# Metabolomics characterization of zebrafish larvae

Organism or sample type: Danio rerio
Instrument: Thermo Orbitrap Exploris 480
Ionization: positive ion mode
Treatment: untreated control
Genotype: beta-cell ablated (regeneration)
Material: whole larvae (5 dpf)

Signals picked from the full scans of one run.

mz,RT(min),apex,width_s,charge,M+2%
200.023,7.04,9.7e4,25,-,-
328.088,7.04,7.2e4,3,-,-
261.181,7.05,5.8e5,5,-,-
162.076,7.05,2.8e5,6,-,-
153.055,7.05,2.8e5,7,-,-
124.024,7.05,1.6e5,47,-,-
216.055,7.05,1.6e5,5,-,-
169.093,7.05,1.2e5,10,-,-
424.120,7.05,1.1e5,7,-,-
303.039,7.05,1.0e5,8,-,-
158.040,7.05,9.1e4,6,-,-
140.002,7.06,6.2e5,46,-,-
149.060,7.06,4.2e5,6,-,-
295.129,7.06,3.9e5,6,-,-
300.108,7.06,1.4e5,8,-,-
249.181,7.06,1.2e5,5,-,-
329.182,7.06,1.2e5,7,-,-
183.077,7.08,1.8e5,6,-,-
378.224,7.08,1.6e5,3,-,-
344.182,7.08,1.5e5,11,-,-
472.338,7.08,9.0e4,6,-,-
306.049,7.08,7.8e4,6,-,-
142.035,7.09,2.6e5,47,-,-
177.055,7.09,9.8e4,4,-,-
384.129,7.10,5.9e5,7,1,-
296.084,7.10,4.7e5,3,-,-
264.072,7.10,2.0e5,5,-,-
280.049,7.10,1.8e5,5,-,-
401.130,7.10,1.3e5,3,-,-
512.308,7.10,1.3e5,16,-,-
135.102,7.10,1.3e5,9,-,-
199.999,7.10,1.1e5,8,-,-
90.091,7.10,1.0e5,19,-,-
301.046,7.10,9.2e4,5,-,-
168.090,7.10,7.5e4,6,-,-
119.049,7.11,6.9e5,6,-,-
361.140,7.11,2.5e5,5,-,-
198.106,7.11,2.5e5,3,-,-
838.183,7.11,1.7e5,5,-,-
335.092,7.11,1.3e5,3,-,-
223.108,7.11,1.2e5,5,-,-
352.103,7.11,1.1e5,8,-,-
166.054,7.11,9.9e4,11,-,-
201.095,7.11,9.7e4,4,-,-
153.085,7.11,9.2e4,4,-,-
111.055,7.11,7.4e4,12,-,-
183.079,7.12,5.4e5,5,-,-
192.109,7.12,4.1e5,6,-,-
839.187,7.12,4.1e5,5,-,-
150.112,7.12,2.4e5,3,-,-
183.062,7.12,2.1e5,46,-,-
200.197,7.12,1.8e5,5,-,-
107.049,7.12,1.5e5,4,-,-
401.102,7.12,1.5e5,3,-,-
206.081,7.12,1.4e5,3,-,-
193.073,7.12,1.4e5,6,-,-
202.072,7.12,1.2e5,11,-,-
77.039,7.12,7.4e4,5,-,-
148.004,7.13,4.4e5,6,-,-
523.049,7.13,2.1e5,5,-,-
334.140,7.13,2.0e5,6,-,-
413.998,7.13,1.5e5,3,-,-
217.118,7.13,1.4e5,5,-,-
199.144,7.13,1.4e5,5,-,-
329.065,7.13,1.2e5,3,-,-
91.054,7.13,1.1e5,7,-,-
403.158,7.13,1.0e5,4,-,-
95.049,7.13,9.6e4,5,-,-
127.020,7.13,9.2e4,5,-,-
775.075,7.13,8.3e4,4,-,-
95.115,7.13,7.6e4,6,-,-
557.126,7.14,6.8e5,4,-,-
682.140,7.14,3.6e5,3,-,-
773.078,7.14,2.0e5,4,-,-
398.034,7.14,1.8e5,5,-,-
807.154,7.14,1.3e5,4,-,-
246.022,7.14,1.2e5,4,-,-
174.085,7.14,7.3e4,3,-,-
143.048,7.15,7.7e5,6,-,-
174.112,7.15,3.2e5,6,-,-
167.048,7.15,2.7e5,43,-,-
387.036,7.15,1.7e5,3,-,-
127.021,7.15,1.7e5,4,-,-
108.011,7.15,1.0e5,5,-,-
360.213,7.15,1.0e5,17,-,-
559.122,7.15,7.8e4,3,-,-
684.138,7.15,7.3e4,3,-,-
239.106,7.16,6.6e5,7,-,-
795.169,7.16,5.2e5,5,-,-
253.033,7.16,2.5e5,4,-,-
158.154,7.16,2.3e5,4,-,-
376.051,7.16,2.2e5,3,-,-
501.066,7.16,2.1e5,3,-,-
302.211,7.16,1.7e5,10,-,-
794.166,7.16,1.7e5,5,-,-
260.161,7.16,1.7e5,12,-,-
564.230,7.16,1.5e5,3,-,-
159.113,7.16,1.2e5,12,-,-
230.044,7.16,1.1e5,4,-,-
562.251,7.16,1.0e5,3,-,-
488.272,7.16,1.0e5,4,-,-
253.118,7.16,8.4e4,10,-,-
289.078,7.16,7.4e4,6,-,-
249.115,7.18,6.6e5,4,-,-
281.113,7.18,2.3e5,7,-,-
493.130,7.18,1.8e5,3,-,-
205.071,7.18,1.8e5,7,-,-
822.229,7.18,1.7e5,4,-,-
552.106,7.18,1.6e5,3,-,-
163.978,7.18,1.5e5,5,-,-
277.103,7.18,1.1e5,3,-,-
436.117,7.18,1.1e5,3,-,-
152.057,7.18,1.0e5,14,-,-
499.144,7.18,9.8e4,3,-,-
378.133,7.19,4.7e5,4,-,-
118.092,7.19,3.8e5,4,-,-
176.055,7.19,3.3e5,4,-,-
273.145,7.19,3.1e5,4,-,-
122.093,7.19,2.9e5,5,-,-
301.089,7.19,2.8e5,4,-,-
205.120,7.19,2.5e5,5,-,-
358.136,7.19,2.5e5,4,-,-
555.824,7.19,2.4e5,3,2,-
76.088,7.19,2.2e5,6,-,-
263.087,7.19,2.2e5,4,-,-
391.158,7.19,1.5e5,3,-,-
85.029,7.19,1.3e5,5,-,-
198.037,7.19,1.0e5,3,-,-
126.104,7.19,9.3e4,4,-,-
102.091,7.19,9.1e4,16,-,-
134.045,7.19,8.9e4,3,-,-
158.045,7.19,8.7e4,3,-,-
288.075,7.20,5.9e5,7,-,-
319.100,7.20,4.6e5,4,-,-
475.240,7.20,4.0e5,3,-,-
384.115,7.20,2.2e5,3,-,-
156.032,7.20,2.2e5,4,-,-
118.093,7.20,1.7e5,3,-,-
279.157,7.20,1.6e5,6,-,-
360.126,7.20,1.4e5,5,-,-
478.157,7.20,1.3e5,5,-,-
306.075,7.20,1.3e5,4,-,-
457.112,7.20,1.2e5,3,-,-
304.114,7.20,1.1e5,3,-,-
252.073,7.20,1.1e5,3,-,-
452.286,7.20,9.2e4,4,-,-
305.108,7.20,8.6e4,3,-,-
318.097,7.20,7.8e4,3,-,-
199.044,7.21,7.8e5,5,-,-
347.094,7.21,7.3e5,5,-,-
229.106,7.21,4.3e5,7,-,-
374.131,7.21,4.3e5,4,-,-
206.066,7.21,3.3e5,4,-,-
302.121,7.21,2.8e5,4,-,-
555.277,7.21,2.3e5,5,-,-
175.108,7.21,2.2e5,5,-,-
215.018,7.21,1.7e5,5,-,-
346.197,7.21,1.5e5,4,-,-
346.090,7.21,1.5e5,4,-,-
304.010,7.21,1.5e5,4,-,-
530.246,7.21,1.4e5,3,-,-
327.130,7.21,1.1e5,3,-,-
343.160,7.21,1.1e5,3,-,-
223.053,7.21,1.0e5,13,-,-
355.011,7.21,1.0e5,3,-,-
178.059,7.21,9.9e4,5,-,-
318.123,7.21,9.3e4,3,-,-
359.123,7.21,9.2e4,5,-,-
74.024,7.21,8.8e4,5,-,-
101.060,7.21,8.0e4,5,-,-
348.177,7.21,7.9e4,7,-,-
387.115,7.21,7.6e4,3,-,-
70.065,7.22,6.0e5,3,-,-
134.056,7.22,6.0e5,5,-,-
141.066,7.22,5.0e5,10,-,-
378.205,7.22,4.8e5,5,-,-
311.124,7.22,4.5e5,4,1,-
458.225,7.22,4.0e5,4,1,-
305.098,7.22,3.5e5,4,-,-
788.367,7.22,2.9e5,4,1,-
461.224,7.22,2.8e5,4,1,-
213.123,7.22,2.4e5,6,-,-
802.384,7.22,2.3e5,4,1,-
105.074,7.22,2.2e5,6,-,-
332.182,7.22,1.7e5,9,-,-
377.242,7.22,1.7e5,6,-,-
473.224,7.22,1.7e5,3,-,-
401.061,7.22,1.7e5,3,-,-
197.078,7.22,1.7e5,7,-,-
377.202,7.22,1.6e5,3,-,-
546.277,7.22,1.5e5,4,-,-
279.102,7.22,1.4e5,4,-,-
367.128,7.22,1.4e5,4,-,-
548.816,7.22,1.4e5,3,2,-
501.230,7.22,1.3e5,3,-,-
117.029,7.22,1.3e5,5,-,-
523.164,7.22,1.2e5,5,-,-
287.138,7.22,1.2e5,4,-,-
702.165,7.22,1.1e5,3,-,-
228.102,7.22,9.2e4,6,-,-
310.113,7.23,4.7e5,4,-,-
678.342,7.23,4.3e5,4,-,-
390.187,7.23,3.3e5,4,-,-
703.168,7.23,3.1e5,3,-,-
556.261,7.23,2.8e5,4,1,-
318.166,7.23,2.4e5,5,-,-
292.125,7.23,1.7e5,3,-,-
677.338,7.23,1.5e5,3,-,-
372.152,7.23,1.4e5,4,-,-
377.142,7.23,1.3e5,3,-,-
333.116,7.23,1.1e5,3,-,-
273.123,7.23,9.6e4,4,-,-
429.234,7.23,9.5e4,5,-,-
604.283,7.23,8.8e4,3,-,-
557.151,7.23,8.7e4,5,-,-
276.109,7.23,8.2e4,3,-,-
273.172,7.23,7.6e4,3,-,-
565.138,7.23,7.5e4,3,-,-
161.136,7.24,6.5e5,7,-,-
551.245,7.24,5.0e5,3,-,-
121.081,7.24,4.7e5,5,-,-
274.175,7.24,4.6e5,4,-,-
304.137,7.24,4.5e5,3,-,-
358.197,7.24,3.4e5,5,1,-
190.107,7.24,3.3e5,4,-,-
362.193,7.24,3.1e5,3,-,-
138.055,7.24,3.0e5,6,-,-
75.076,7.24,3.0e5,5,-,-
274.092,7.24,2.7e5,3,-,-
195.100,7.24,2.6e5,3,-,-
725.168,7.24,2.5e5,3,-,-
630.071,7.24,2.2e5,3,-,-
587.267,7.24,2.2e5,3,-,-
361.082,7.24,2.1e5,3,-,-
187.108,7.24,2.0e5,3,-,-
550.241,7.24,2.0e5,3,-,-
292.103,7.24,1.7e5,3,-,-
146.076,7.24,1.6e5,3,-,-
723.152,7.24,1.6e5,3,-,-
375.115,7.24,1.5e5,3,-,-
170.092,7.24,1.5e5,4,-,-
842.425,7.24,1.2e5,4,1,-
210.062,7.24,1.2e5,3,-,-
290.124,7.24,1.1e5,8,-,-
731.182,7.24,1.1e5,3,-,-
273.102,7.24,1.0e5,6,-,-
376.171,7.24,9.6e4,6,-,-
360.176,7.24,9.0e4,3,-,-
419.200,7.24,8.9e4,3,-,-
385.071,7.24,8.4e4,3,-,-
215.103,7.24,8.4e4,3,-,-
120.078,7.24,8.2e4,5,-,-
418.129,7.24,7.7e4,3,-,-
186.076,7.25,7.5e5,4,1,-
173.021,7.25,6.7e5,4,-,-
383.122,7.25,3.9e5,4,-,-
176.031,7.25,3.7e5,4,-,-
625.116,7.25,3.5e5,4,1,-
98.984,7.25,3.5e5,3,-,-
336.135,7.25,3.0e5,3,-,-
213.111,7.25,2.9e5,5,-,-
393.137,7.25,2.9e5,4,-,-
414.127,7.25,2.8e5,5,-,-
394.140,7.25,2.8e5,4,-,-
627.135,7.25,2.6e5,3,-,-
184.027,7.25,2.4e5,3,-,-
398.141,7.25,2.2e5,4,-,-
343.198,7.25,2.0e5,5,-,-
245.113,7.25,1.4e5,5,-,-
146.064,7.25,1.3e5,7,-,-
213.160,7.25,1.3e5,6,-,-
391.182,7.25,1.3e5,3,-,-
422.036,7.25,1.2e5,7,-,-
645.163,7.25,1.2e5,3,-,-
422.123,7.25,1.2e5,3,-,-
365.094,7.25,1.1e5,5,-,-
144.066,7.25,1.1e5,3,-,-
346.111,7.25,9.3e4,6,-,-
302.171,7.25,9.0e4,4,-,-
168.066,7.25,8.7e4,3,-,-
335.132,7.25,7.4e4,4,-,-
74.096,7.27,2.3e5,71,-,-
532.261,7.27,1.8e5,4,-,-
432.085,7.27,1.6e5,5,-,-
297.108,7.27,1.2e5,5,-,-
347.023,7.27,1.2e5,3,-,-
134.118,7.27,1.1e5,7,-,-
297.032,7.27,8.8e4,3,-,-
452.232,7.27,8.0e4,3,-,-
827.179,7.27,7.5e4,4,-,-
379.181,7.28,5.7e5,5,-,-
174.015,7.28,4.9e5,5,-,-
615.155,7.28,4.9e5,4,1,-
324.059,7.28,4.2e5,4,-,-
276.144,7.28,4.1e5,5,1,-
130.086,7.28,4.0e5,6,-,-
265.085,7.28,3.6e5,5,-,-
453.235,7.28,3.5e5,4,-,-
335.064,7.28,2.5e5,3,-,-
176.113,7.28,2.3e5,3,-,-
204.098,7.28,2.2e5,3,-,-
284.080,7.28,2.1e5,4,-,-
378.178,7.28,2.0e5,3,-,-
227.103,7.28,2.0e5,4,-,-
262.086,7.28,1.9e5,6,-,-
499.282,7.28,1.4e5,4,-,-
415.058,7.28,1.3e5,6,-,-
260.087,7.28,1.2e5,3,-,-
325.043,7.28,1.1e5,3,-,-
191.042,7.28,1.1e5,3,-,-
195.997,7.28,1.0e5,3,-,-
568.138,7.28,9.5e4,3,-,-
303.187,7.28,7.5e4,3,-,-
592.186,7.28,7.2e4,4,-,-
84.044,7.29,7.2e5,2,-,-
299.100,7.29,6.5e5,4,-,-
227.167,7.29,5.1e5,4,-,-
375.187,7.29,3.4e5,4,-,-
176.092,7.29,2.4e5,3,-,-
146.027,7.29,2.2e5,5,-,-
303.159,7.29,2.0e5,3,-,-
272.160,7.29,1.4e5,6,-,-
427.061,7.29,1.3e5,5,-,-
398.204,7.29,1.2e5,3,-,-
213.054,7.29,1.2e5,4,-,-
226.163,7.29,1.0e5,4,-,-
353.094,7.29,9.5e4,3,-,-
361.172,7.29,9.3e4,3,-,-
127.050,7.29,8.7e4,3,-,-
186.059,7.30,6.2e5,5,-,-
343.098,7.30,6.0e5,4,-,-
326.207,7.30,4.5e5,11,1,-
363.076,7.30,4.3e5,4,-,-
174.149,7.30,4.1e5,7,-,-
246.145,7.30,3.9e5,5,-,-
248.113,7.30,3.5e5,5,-,-
243.080,7.30,3.3e5,5,-,-
174.124,7.30,3.2e5,5,-,-
212.114,7.30,3.1e5,5,-,-
359.072,7.30,2.5e5,5,-,-
641.224,7.30,2.3e5,3,-,-
168.036,7.30,2.2e5,4,-,-
689.299,7.30,1.9e5,5,-,-
327.106,7.30,1.8e5,3,-,-
269.161,7.30,1.7e5,6,-,-
432.209,7.30,1.5e5,5,-,-
269.117,7.30,1.4e5,4,-,-
233.059,7.30,1.2e5,3,-,-
330.073,7.30,1.2e5,3,-,-
79.024,7.30,1.2e5,5,-,-
146.051,7.30,1.1e5,3,-,-
217.118,7.30,1.0e5,4,-,-
342.094,7.30,9.0e4,3,-,-
179.048,7.30,8.7e4,4,-,-
263.143,7.30,7.4e4,5,-,-
294.155,7.30,7.4e4,6,-,-
195.122,7.30,7.3e4,5,-,-
531.149,7.31,6.8e5,4,-,-
519.127,7.31,6.5e5,4,1,-
675.284,7.31,3.9e5,6,1,-
318.105,7.31,3.6e5,4,-,-
148.052,7.31,3.3e5,5,-,-
322.107,7.31,2.4e5,5,-,-
248.132,7.31,2.0e5,7,-,-
547.103,7.31,1.7e5,3,-,-
530.145,7.31,1.5e5,4,-,-
80.280,7.31,1.5e5,3,-,-
303.092,7.31,1.4e5,4,-,-
309.129,7.31,1.4e5,4,-,-
349.055,7.31,1.3e5,3,-,-
151.064,7.31,1.2e5,5,-,-
89.054,7.31,8.1e4,5,-,-
743.188,7.32,4.8e5,4,1,-
249.999,7.32,3.4e5,7,-,-
268.104,7.32,2.1e5,5,-,-
570.132,7.32,1.5e5,3,-,-
742.185,7.32,1.1e5,3,-,-
576.146,7.33,2.5e5,3,-,-
106.062,7.33,1.9e5,4,-,-
443.055,7.34,7.4e5,8,-,-
234.025,7.34,6.0e5,5,-,-
194.033,7.34,6.0e5,6,-,-
175.071,7.34,6.0e5,5,-,-
149.058,7.34,5.5e5,6,-,-
194.118,7.34,4.2e5,7,-,-
245.161,7.34,3.9e5,5,-,-
216.014,7.34,3.7e5,6,-,-
475.144,7.34,3.6e5,6,-,-
469.130,7.34,3.3e5,4,-,-
445.061,7.34,2.9e5,5,-,-
584.089,7.34,2.7e5,9,-,-
601.133,7.34,2.7e5,7,-,-
162.112,7.34,2.5e5,5,-,-
88.052,7.34,2.3e5,5,-,-
624.258,7.34,2.2e5,5,-,-
845.151,7.34,1.8e5,3,-,-
123.980,7.34,1.7e5,5,-,-
134.057,7.34,1.5e5,3,-,-
155.079,7.34,1.2e5,4,-,-
131.034,7.34,1.1e5,4,-,-
